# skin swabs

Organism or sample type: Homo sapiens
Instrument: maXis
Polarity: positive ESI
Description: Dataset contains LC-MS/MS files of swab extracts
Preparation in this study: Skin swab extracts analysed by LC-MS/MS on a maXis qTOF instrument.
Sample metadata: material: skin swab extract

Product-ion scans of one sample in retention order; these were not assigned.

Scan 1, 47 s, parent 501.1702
170.117=8
182.020=8
188.129=59
195.015=8
212.036=18
230.038=10
242.049=20
244.050=10
258.059=12
260.054=47
262.065=8
279.071=8
280.060=10
282.994=8
294.035=14
295.049=9
296.036=56
298.031=16
301.088=8
307.121=10
317.116=11
335.132=15
338.056=8
339.043=9
447.169=23
464.199=8
465.191=100
466.188=29

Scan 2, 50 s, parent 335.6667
102.056=4
170.118=4
172.005=4
182.025=6
184.003=8
185.983=6
188.124=6
202.063=4
205.060=8
206.138=100
207.142=7
211.043=4
212.039=9
220.029=4
229.054=5
230.047=17
231.057=5
232.045=4
233.102=5
242.050=14
252.053=4
258.060=9
260.059=23
261.064=9
278.069=10
280.070=4
283.078=5
301.087=4

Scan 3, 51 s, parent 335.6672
130.159=5
133.099=4
136.001=3
167.005=4
171.025=4
182.024=6
184.970=4
188.136=12
202.047=5
206.137=100
206.183=5
207.141=18
210.028=6
212.036=18
213.049=5
228.053=6
230.048=13
233.095=4
240.027=4
242.050=4
253.064=4
255.066=4
258.051=5
260.057=14
278.064=8
283.079=4
301.075=7
317.122=5

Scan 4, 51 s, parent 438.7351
188.127=6
206.138=100
207.144=10
212.034=6
230.041=4
230.124=2
242.044=7
260.055=20
261.060=3
278.065=2
283.068=3
301.079=4
335.124=9
336.126=2
390.115=3

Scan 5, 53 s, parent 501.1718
175.082=15
182.011=15
184.001=14
188.130=41
210.985=13
212.037=20
228.119=14
230.044=21
242.047=17
260.060=56
261.062=20
278.027=12
295.059=13
296.036=61
297.039=18
298.033=45
299.035=20
333.136=12
335.084=13
335.127=31
336.122=22
383.950=13
463.180=13
464.210=13
465.184=100
466.210=24
467.190=17
499.144=13

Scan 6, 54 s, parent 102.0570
101.983=2
102.056=100
102.115=12
102.146=9
102.212=3

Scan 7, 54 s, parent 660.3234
206.146=3
233.044=4
250.057=16
265.121=3
268.064=3
277.094=4
304.088=4
307.112=8
317.098=4
321.117=3
322.119=9
324.132=4
325.123=15
326.120=8
389.160=4
417.177=4
419.170=6
437.176=3
438.183=4
439.172=4
451.056=3
452.091=8
453.186=10
454.195=14
455.186=100
456.192=27
457.192=12
464.180=4

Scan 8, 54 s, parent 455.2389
170.110=14
175.071=15
188.122=11
189.121=10
202.071=12
206.140=100
207.131=10
222.060=11
228.125=10
230.101=11
246.054=10
248.110=16
250.106=11
271.128=11
287.157=14
292.102=12
302.136=14
304.105=14
305.169=48
322.118=20
342.149=10
360.157=17
419.178=15
435.227=91
436.184=11
436.239=66
437.184=11
453.193=12

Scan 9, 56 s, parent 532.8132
160.080=2
174.084=2
188.132=7
206.136=3
214.072=4
225.113=100
226.113=11
227.114=6
244.084=10
245.085=3
246.135=3
262.097=3
327.678=64
328.181=18
328.681=9
329.676=2
435.231=2

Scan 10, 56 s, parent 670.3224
188.126=22
206.131=21
213.027=16
230.055=37
240.029=12
242.051=16
260.062=52
261.062=15
278.055=15
315.115=25
333.132=13
334.114=21
344.098=11
390.122=18
391.121=18
414.112=21
429.169=15
434.256=20
444.972=16
449.122=22
463.225=13
463.257=18
464.084=14
464.178=36
465.190=100
465.237=16
466.194=51
621.998=14

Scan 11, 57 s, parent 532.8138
188.131=7
206.135=4
225.111=100
226.074=3
226.110=5
244.084=9
262.100=3
327.679=62
328.178=13
328.685=6
329.675=2

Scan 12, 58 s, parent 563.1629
126.966=11
172.005=11
185.988=16
188.144=19
201.023=15
206.143=12
215.029=13
228.113=12
230.056=23
242.050=23
260.070=61
261.073=18
278.071=31
301.092=12
301.121=15
316.127=11
335.087=10
339.142=14
356.039=19
357.143=12
358.029=100
397.054=15
399.060=21
434.020=11
464.182=36
465.198=56
466.201=20
563.170=44

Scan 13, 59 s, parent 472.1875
145.102=33
193.990=26
220.020=18
220.043=36
228.113=7
230.038=20
248.028=29
250.053=100
251.111=6
252.046=59
256.103=45
268.064=85
270.058=34
271.050=21
287.059=19
309.066=33
309.126=31
311.095=18
342.119=25
401.127=31
454.184=14
466.206=31

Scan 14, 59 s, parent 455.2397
188.131=16
194.032=6
202.062=5
205.045=5
206.137=100
215.095=5
220.038=5
230.095=14
248.055=8
248.102=17
249.052=5
249.078=11
250.051=8
251.050=13
253.071=6
253.205=5
257.094=6
271.124=7
305.163=20
306.173=11
322.108=17
335.112=9
336.101=5
419.163=6
435.228=81
436.235=23
437.176=6
437.233=7

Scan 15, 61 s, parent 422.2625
151.089=22
188.127=23
198.102=14
201.118=19
206.106=24
206.141=33
206.896=4
207.147=28
217.126=100
218.266=5
228.118=45
239.124=17
251.117=18
303.183=17
319.675=10
320.179=25
338.213=24
419.285=12

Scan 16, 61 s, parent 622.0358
206.130=11
208.968=26
226.911=21
227.992=20
246.038=19
251.912=5
268.967=13
301.065=25
329.952=22
331.963=28
353.024=7
371.961=19
373.957=50
418.148=21
446.169=9
457.982=15
475.983=40
520.033=7
530.142=22
540.008=19
541.022=18
558.004=16
622.031=100

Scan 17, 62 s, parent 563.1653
188.132=20
206.137=28
207.148=49
211.031=29
230.083=21
253.045=20
258.054=27
260.054=47
278.065=73
301.081=29
336.131=27
356.035=71
357.027=21
357.981=26
358.033=100
359.017=42
359.223=22
360.024=24
390.105=20
390.139=25
393.059=28
428.182=20
463.184=23
464.194=40
465.152=30
465.192=35
561.167=20
563.163=32

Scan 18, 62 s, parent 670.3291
157.042=13
201.050=13
204.060=15
211.038=15
212.029=20
230.042=15
260.077=33
278.077=36
283.079=28
334.140=17
335.131=33
336.134=13
373.117=15
390.117=14
391.126=20
398.821=12
444.054=14
447.144=16
447.183=21
463.209=28
464.221=15
465.193=100
466.156=16
466.200=21
466.238=13
547.175=17
622.097=29
623.031=14

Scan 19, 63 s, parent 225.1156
160.032=42
162.958=8
188.134=39
189.126=19
189.910=11
205.201=8
209.107=34
225.113=100

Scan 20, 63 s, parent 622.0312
189.037=7
206.151=9
222.038=8
227.956=8
246.927=13
250.046=7
260.163=10
267.942=12
267.969=19
276.928=8
329.967=8
331.013=11
332.935=10
371.975=7
395.975=6
414.090=8
455.984=5
474.196=3
477.994=9
540.007=18
541.003=8
563.169=6
622.039=100

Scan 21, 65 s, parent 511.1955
159.089=16
182.024=15
185.978=12
189.075=11
205.060=23
212.036=12
220.135=14
230.052=24
240.031=10
242.042=21
250.059=16
259.061=14
260.056=91
261.063=36
276.077=12
278.068=22
304.070=11
307.041=13
308.012=10
308.120=12
335.116=20
347.011=12
359.113=11
390.121=17
430.255=15
464.198=24
465.183=100
466.207=20

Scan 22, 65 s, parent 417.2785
115.087=12
164.143=11
208.146=11
211.157=19
212.144=100
212.187=4
213.152=11
257.114=11

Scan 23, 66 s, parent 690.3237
188.027=10
212.039=8
214.078=11
232.085=13
244.084=66
245.091=16
260.056=19
262.084=11
280.049=12
280.080=10
282.047=8
285.111=8
286.117=8
298.075=15
305.131=8
358.159=8
374.159=18
393.089=9
395.093=8
431.184=8
432.205=7
449.226=62
470.141=11
485.194=100
486.199=43
487.193=43
488.156=8
488.235=8

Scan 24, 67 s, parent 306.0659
116.963=15
139.978=11
155.099=25
172.009=7
176.109=13
182.021=24
185.980=3
198.960=18
201.043=16
202.982=11
206.139=22
220.069=16
230.039=12
253.054=6
259.052=30
260.058=100
261.055=16
265.024=14
277.067=31
278.066=49
300.077=12
301.077=16
302.080=25
306.065=19

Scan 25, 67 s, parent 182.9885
97.965=19
113.968=15
141.958=100
143.063=12
158.973=11
159.971=9
177.987=12
182.986=34

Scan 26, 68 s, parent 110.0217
90.003=20
98.514=100

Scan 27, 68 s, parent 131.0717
86.096=18
91.007=23
113.061=100
131.069=46

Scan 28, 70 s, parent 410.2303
102.057=12
170.119=15
171.122=15
188.065=16
188.124=15
189.135=5
205.096=4
205.895=3
206.138=100
207.059=7
207.107=13
207.144=19
219.178=12
242.048=11
243.940=13
260.062=9
284.203=11
296.038=14
302.854=3
349.263=11
357.063=11
382.129=7
393.326=10
395.372=10

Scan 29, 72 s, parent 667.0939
229.924=12
248.916=16
287.950=11
308.800=9
311.962=10
331.955=12
335.148=12
351.954=15
352.947=11
394.970=11
415.986=12
428.067=10
433.270=10
456.000=12
457.989=8
458.195=9
468.028=8
479.981=8
536.159=8
539.109=6
540.000=38
558.008=24
621.223=8
622.034=100
623.019=19
623.068=10
624.081=6
647.648=8

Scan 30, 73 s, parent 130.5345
113.058=100
113.960=93
